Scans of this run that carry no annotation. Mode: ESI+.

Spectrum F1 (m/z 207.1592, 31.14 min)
(133.086 6.1), (107.070 8.8), (101.096 12.9), (89.060 100.0), (83.085 7.0), (73.065 4.2), (57.070 60.9), (55.055 23.2), (53.003 7.1)

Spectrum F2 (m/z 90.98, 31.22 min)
(65.039 100.0), (56.965 84.9)

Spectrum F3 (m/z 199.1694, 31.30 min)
(111.117 30.4), (97.008 5.1), (83.086 3.8), (69.070 100.0), (55.055 18.0), (53.003 11.4)

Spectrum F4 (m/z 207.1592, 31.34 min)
(133.086 6.7), (107.070 6.7), (101.096 13.3), (89.060 100.0), (83.086 6.0), (59.049 4.3), (57.070 64.4), (55.055 27.4), (53.003 7.4)

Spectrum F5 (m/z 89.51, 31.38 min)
(72.081 100.0), (72.044 88.7), (71.069 8.4)

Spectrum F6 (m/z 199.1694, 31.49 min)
(125.003 3.0), (111.117 31.7), (97.008 6.6), (83.085 3.8), (69.070 100.0), (55.055 20.5), (53.003 11.9)

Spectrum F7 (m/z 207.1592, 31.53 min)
(133.086 6.4), (107.070 7.5), (101.096 13.8), (89.060 100.0), (83.085 7.4), (73.065 4.0), (59.049 4.0), (57.070 67.4), (55.055 29.7), (53.002 6.5)

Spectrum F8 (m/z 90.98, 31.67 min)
(65.039 98.8), (56.965 100.0), (53.003 3.6)

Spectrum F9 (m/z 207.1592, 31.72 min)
(133.086 7.7), (107.070 9.4), (101.096 17.1), (89.060 100.0), (83.086 7.7), (73.065 5.6), (59.049 4.7), (57.070 63.1), (55.055 24.3), (53.003 8.7)

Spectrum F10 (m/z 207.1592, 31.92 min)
(133.086 6.6), (107.070 9.3), (101.096 12.9), (89.060 100.0), (59.049 4.0), (57.070 66.9), (55.055 32.6), (53.003 8.0)

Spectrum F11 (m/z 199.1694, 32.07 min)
(125.003 3.1), (111.117 33.9), (97.008 5.4), (83.086 3.5), (69.070 100.0), (55.055 18.3), (53.003 11.7)

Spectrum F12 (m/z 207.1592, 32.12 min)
(133.086 6.8), (130.086 4.2), (107.070 10.4), (101.096 11.5), (99.092 3.5), (89.060 100.0), (83.085 6.9), (57.070 63.8), (55.055 25.0), (53.003 5.7)

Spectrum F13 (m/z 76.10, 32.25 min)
(59.069 100.0), (58.065 25.2)

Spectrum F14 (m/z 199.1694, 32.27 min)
(111.117 30.5), (97.008 6.2), (83.086 3.7), (69.070 100.0), (55.055 19.5), (53.003 11.3)

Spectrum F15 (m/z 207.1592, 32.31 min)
(133.086 7.7), (107.070 8.6), (101.096 9.0), (89.060 100.0), (83.086 5.7), (59.049 4.1), (57.070 53.2), (55.055 27.8), (53.003 6.7)

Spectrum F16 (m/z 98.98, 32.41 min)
(90.948 8.8), (81.070 3.2), (72.937 10.2), (71.049 3.1), (58.065 100.0), (56.965 64.2)

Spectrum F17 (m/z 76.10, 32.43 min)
(59.069 100.0), (58.065 19.3)

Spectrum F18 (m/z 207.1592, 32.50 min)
(133.086 5.5), (107.070 9.4), (101.096 15.2), (89.060 100.0), (83.085 5.9), (57.070 60.4), (55.055 27.6), (53.003 8.5)

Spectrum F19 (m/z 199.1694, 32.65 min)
(125.003 3.2), (111.117 30.9), (97.008 5.8), (69.070 100.0), (55.055 19.0), (53.003 11.1)

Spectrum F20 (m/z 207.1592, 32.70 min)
(133.086 8.0), (107.070 9.8), (101.096 15.1), (89.060 100.0), (83.085 5.9), (57.070 58.3), (55.055 28.9), (53.003 6.0)

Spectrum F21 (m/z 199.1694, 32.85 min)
(111.117 29.9), (97.008 5.8), (83.085 3.4), (69.070 100.0), (55.055 18.0), (53.003 11.4)

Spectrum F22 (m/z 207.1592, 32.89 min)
(133.086 5.4), (107.070 6.0), (101.096 12.6), (89.060 100.0), (83.085 7.2), (57.070 62.2), (55.055 27.1), (53.003 7.0)

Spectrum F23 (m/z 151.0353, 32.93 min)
(151.035 7.8), (146.030 19.9), (131.974 96.8), (128.019 49.8), (125.961 3.5), (123.014 47.0), (118.035 31.5), (113.964 100.0), (110.020 7.4), (108.958 28.5), (105.003 86.2), (100.024 50.2), (99.948 5.8), (96.009 14.8), (90.948 46.0), (89.060 5.6), (87.004 37.7), (86.993 13.6), (72.937 40.8), (71.929 5.7), (68.952 7.3), (55.935 22.9)

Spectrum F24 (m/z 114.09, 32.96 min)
(114.091 50.1), (108.958 3.0), (100.024 21.0), (91.057 7.7), (90.948 7.6), (86.060 11.4), (80.034 52.1), (77.008 5.1), (72.937 6.6), (71.029 100.0), (69.070 4.6), (62.024 3.8)

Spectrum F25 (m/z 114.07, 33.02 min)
(114.066 10.0), (108.958 3.1), (100.024 19.8), (91.057 4.6), (90.948 8.2), (89.040 3.6), (86.060 5.4), (80.034 55.7), (77.008 3.7), (72.937 9.4), (71.029 100.0), (62.024 3.5)

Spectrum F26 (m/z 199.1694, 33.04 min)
(125.003 3.8), (111.117 28.8), (97.008 7.0), (83.086 4.0), (69.070 100.0), (55.055 18.5), (53.003 11.6)

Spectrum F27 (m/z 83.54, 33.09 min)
(78.538 12.2), (56.050 100.0), (53.003 41.7)

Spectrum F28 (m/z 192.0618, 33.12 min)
(151.035 11.2), (146.030 33.8), (128.019 85.0), (123.040 4.0), (123.014 46.3), (118.035 36.7), (105.003 100.0), (100.024 51.8), (86.993 17.8), (68.982 4.0), (64.927 4.2)

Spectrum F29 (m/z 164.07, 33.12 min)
(141.051 7.8), (123.040 11.4), (118.035 72.2), (117.966 4.3), (116.966 3.0), (100.024 100.0), (82.014 3.7)

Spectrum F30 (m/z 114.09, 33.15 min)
(100.024 13.8), (80.034 41.4), (71.029 100.0), (62.024 3.7)

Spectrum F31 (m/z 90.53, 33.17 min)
(65.039 24.7), (56.965 100.0)

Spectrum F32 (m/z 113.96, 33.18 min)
(100.024 15.6), (80.034 44.3), (71.029 100.0), (62.024 4.1)

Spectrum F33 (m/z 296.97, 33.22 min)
(250.934 35.6), (232.923 28.3), (194.944 100.0), (184.046 11.4), (183.952 40.8), (176.933 29.5), (166.949 37.3), (165.941 14.3), (161.030 11.1), (145.035 13.5), (137.030 13.3), (135.050 34.9), (123.014 23.0), (119.019 21.3), (118.035 17.2), (117.040 33.9), (105.003 52.2), (100.024 19.9), (90.948 11.3), (77.008 16.6), (72.937 28.4), (56.943 14.7)

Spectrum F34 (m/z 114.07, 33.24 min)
(100.024 13.7), (80.034 40.9), (71.029 100.0), (62.024 4.1)

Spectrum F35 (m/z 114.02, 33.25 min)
(100.024 14.8), (80.034 44.2), (71.029 100.0), (62.024 3.3)

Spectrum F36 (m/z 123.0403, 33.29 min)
(118.035 8.2), (100.024 13.4), (88.023 12.3), (79.018 7.9), (56.965 100.0)

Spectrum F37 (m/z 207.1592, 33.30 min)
(133.086 6.1), (107.070 9.0), (101.096 14.0), (89.060 100.0), (83.086 7.6), (59.049 4.4), (57.070 66.1), (55.055 28.3), (53.003 6.6)

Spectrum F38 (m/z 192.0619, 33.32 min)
(151.035 7.6), (146.030 36.5), (128.019 94.2), (123.014 37.4), (118.035 38.5), (110.009 3.5), (105.963 4.0), (105.003 100.0), (100.024 53.3), (86.993 27.1), (82.014 4.0), (68.982 8.7)

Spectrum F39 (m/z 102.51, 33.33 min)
(100.024 19.9), (61.040 14.2), (56.965 100.0)

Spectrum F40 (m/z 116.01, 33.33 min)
(102.938 6.1), (102.022 20.4), (97.016 4.1), (92.999 16.3), (84.927 10.6), (81.033 53.5), (79.006 8.1), (72.028 100.0), (70.065 3.3), (67.924 5.8), (63.023 3.8), (60.996 5.6)

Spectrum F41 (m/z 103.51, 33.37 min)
(101.025 10.7), (100.024 100.0), (82.928 10.7), (82.014 7.5), (80.034 3.0), (76.024 3.3), (71.029 3.5), (65.926 3.5), (62.929 3.1), (61.040 3.4), (60.958 21.4), (58.065 5.9)

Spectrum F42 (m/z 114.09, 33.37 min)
(100.024 15.8), (91.001 5.2), (80.931 4.4), (80.034 45.2), (71.029 100.0), (62.024 3.5)

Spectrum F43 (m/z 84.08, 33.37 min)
(84.081 100.0), (56.050 33.9), (55.055 2.8), (53.003 21.4)

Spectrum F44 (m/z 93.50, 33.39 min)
(82.014 21.2), (80.034 64.5), (78.893 5.4), (77.008 7.0), (71.029 100.0), (58.998 25.9)

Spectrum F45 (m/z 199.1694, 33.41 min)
(125.003 3.4), (111.117 32.1), (97.008 7.7), (83.086 3.1), (69.070 100.0), (55.055 18.7), (53.003 11.8)

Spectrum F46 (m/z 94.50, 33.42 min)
(82.014 11.9), (81.033 9.5), (80.034 61.6), (77.008 13.3), (72.028 6.6), (71.029 100.0), (60.995 6.3), (60.022 10.3), (58.998 13.0)

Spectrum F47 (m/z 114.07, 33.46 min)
(107.942 4.0), (100.024 19.4), (100.006 4.2), (98.942 4.8), (91.001 23.9), (82.014 3.3), (80.931 20.9), (80.034 53.3), (71.029 100.0), (63.929 8.9), (58.998 3.4)

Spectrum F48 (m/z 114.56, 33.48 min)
(109.939 3.4), (100.939 3.0), (100.024 25.4), (92.000 13.3), (91.001 7.9), (82.928 13.5), (82.014 4.6), (80.931 9.7), (80.034 62.9), (77.008 3.4), (71.029 100.0), (65.926 6.6), (63.929 4.6), (58.998 3.8)

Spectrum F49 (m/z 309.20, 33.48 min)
(309.204 13.7), (262.922 15.4), (244.914 3.9), (218.934 8.7), (200.923 4.1), (151.009 5.4), (125.012 11.7), (123.014 44.0), (111.042 3.4), (107.001 16.0), (105.003 100.0), (88.990 4.3), (86.993 23.1), (72.937 3.4), (69.070 11.2)

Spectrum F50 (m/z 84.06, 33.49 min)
(79.006 3.4), (56.050 100.0), (55.055 4.6), (53.003 46.2)

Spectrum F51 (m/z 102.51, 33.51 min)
(100.024 7.7), (80.931 11.9), (61.040 14.6), (56.965 100.0)

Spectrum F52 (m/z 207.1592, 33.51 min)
(133.086 5.6), (107.070 7.1), (101.096 11.5), (89.060 100.0), (83.086 6.8), (57.070 67.6), (56.965 3.6), (55.055 26.8), (53.003 7.5)

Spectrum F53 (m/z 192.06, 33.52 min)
(168.967 4.6), (167.964 4.0), (151.035 12.1), (149.953 3.3), (146.030 36.7), (128.019 87.0), (123.974 3.9), (123.964 4.8), (123.040 3.9), (123.014 45.4), (118.035 37.8), (110.009 3.3), (106.966 29.0), (106.961 4.9), (105.963 56.2), (105.003 100.0), (100.024 49.6), (86.993 17.2), (82.947 6.3), (68.982 4.7), (64.927 5.3), (63.929 11.2)

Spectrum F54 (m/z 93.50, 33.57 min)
(88.107 3.8), (82.014 27.3), (81.090 3.7), (80.931 4.0), (80.034 69.7), (77.008 8.9), (71.029 100.0), (58.998 19.6), (53.927 3.3)

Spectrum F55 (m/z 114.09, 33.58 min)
(114.091 9.6), (107.942 6.1), (103.947 3.8), (100.024 21.0), (100.006 7.5), (98.942 8.4), (91.001 37.4), (89.040 3.0), (82.014 5.0), (80.931 35.0), (80.034 60.5), (71.029 100.0), (63.929 17.0), (62.024 3.0), (58.998 3.8)

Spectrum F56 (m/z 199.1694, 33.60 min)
(125.003 4.1), (111.117 28.5), (97.008 6.1), (83.086 3.6), (69.070 100.0), (55.055 20.4), (53.003 12.9)

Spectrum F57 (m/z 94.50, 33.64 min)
(84.935 5.8), (82.014 27.7), (80.034 67.0), (78.907 6.2), (77.008 11.2), (72.028 13.6), (71.029 100.0), (69.896 5.5), (59.999 6.6), (58.998 12.2)

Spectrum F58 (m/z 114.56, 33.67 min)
(101.005 5.2), (100.939 4.0), (100.024 25.6), (98.942 3.3), (92.000 19.8), (91.001 11.1), (89.039 3.9), (82.928 19.6), (82.014 4.4), (80.931 13.7), (80.034 53.9), (77.008 3.1), (71.029 100.0), (65.926 9.8), (63.929 5.4), (62.024 4.9), (58.998 3.1)

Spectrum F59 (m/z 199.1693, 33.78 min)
(125.003 3.4), (111.117 33.6), (97.008 6.7), (83.086 3.6), (71.049 3.1), (69.070 100.0), (55.055 19.0), (53.003 10.4)

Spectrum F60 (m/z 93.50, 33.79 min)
(82.014 17.5), (80.034 53.2), (77.008 5.8), (71.029 100.0), (58.998 20.2)

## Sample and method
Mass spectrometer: Q Exactive
Method: MS/MS fragmentation, positive mode
Run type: standard
Material: metabolite standard mixture 2 (amino acids, organic acids, sugars, lactones, carnitine, choline)
Study: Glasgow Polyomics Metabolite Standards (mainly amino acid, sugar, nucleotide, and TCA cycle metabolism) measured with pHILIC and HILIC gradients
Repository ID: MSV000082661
